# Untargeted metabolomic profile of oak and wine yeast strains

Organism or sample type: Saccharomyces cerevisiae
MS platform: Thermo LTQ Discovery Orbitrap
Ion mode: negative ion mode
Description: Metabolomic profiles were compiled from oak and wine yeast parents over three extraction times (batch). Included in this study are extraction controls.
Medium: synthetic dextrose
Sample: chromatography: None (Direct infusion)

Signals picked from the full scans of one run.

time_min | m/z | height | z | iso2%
0.04 | 655.588 | 3.6e5 | - | -
0.04 | 655.760 | 2.2e5 | - | -
0.04 | 72.830 | 5.5e4 | - | -
0.05 | 655.458 | 2.2e5 | - | -
0.06 | 571.031 | 2.6e4 | - | -
0.07 | 654.711 | 2.8e5 | - | -
0.07 | 654.670 | 2.4e5 | - | -
0.07 | 72.760 | 5.8e4 | - | -
0.07 | 72.746 | 4.9e4 | - | -
0.07 | 395.247 | 4.3e4 | - | -
0.08 | 96.960 | 4.3e6 | - | -
0.08 | 163.720 | 1.0e5 | - | -
0.09 | 654.916 | 4.9e5 | - | -
0.09 | 654.800 | 3.2e5 | - | -
0.09 | 72.763 | 8.7e4 | - | -
0.09 | 216.897 | 7.6e4 | - | -
0.09 | 72.769 | 5.5e4 | - | -
0.09 | 178.963 | 4.5e4 | - | -
0.09 | 178.951 | 4.5e4 | - | -
0.09 | 655.150 | 2.6e5 | - | -
0.09 | 654.960 | 2.4e5 | - | -
0.09 | 314.864 | 1.9e5 | - | -
0.09 | 163.709 | 1.1e5 | - | -
0.09 | 72.765 | 6.8e4 | - | -
0.09 | 72.775 | 6.8e4 | - | -
0.09 | 775.465 | 6.1e4 | - | -
0.09 | 396.961 | 5.1e4 | - | -
0.10 | 79.958 | 1.0e6 | - | -
0.10 | 655.170 | 1.6e5 | - | -
0.10 | 218.905 | 4.7e4 | - | -
0.10 | 338.989 | 4.6e4 | - | -
0.11 | 96.960 | 1.2e7 | - | -
0.11 | 227.202 | 1.3e6 | - | -
0.11 | 330.851 | 3.5e5 | - | -
0.11 | 654.612 | 2.5e5 | - | -
0.11 | 91.040 | 1.8e5 | - | -
0.11 | 78.959 | 1.3e5 | - | -
0.11 | 421.226 | 1.1e5 | 1 | -
0.11 | 654.417 | 1.1e5 | - | -
0.11 | 98.965 | 1.1e5 | - | -
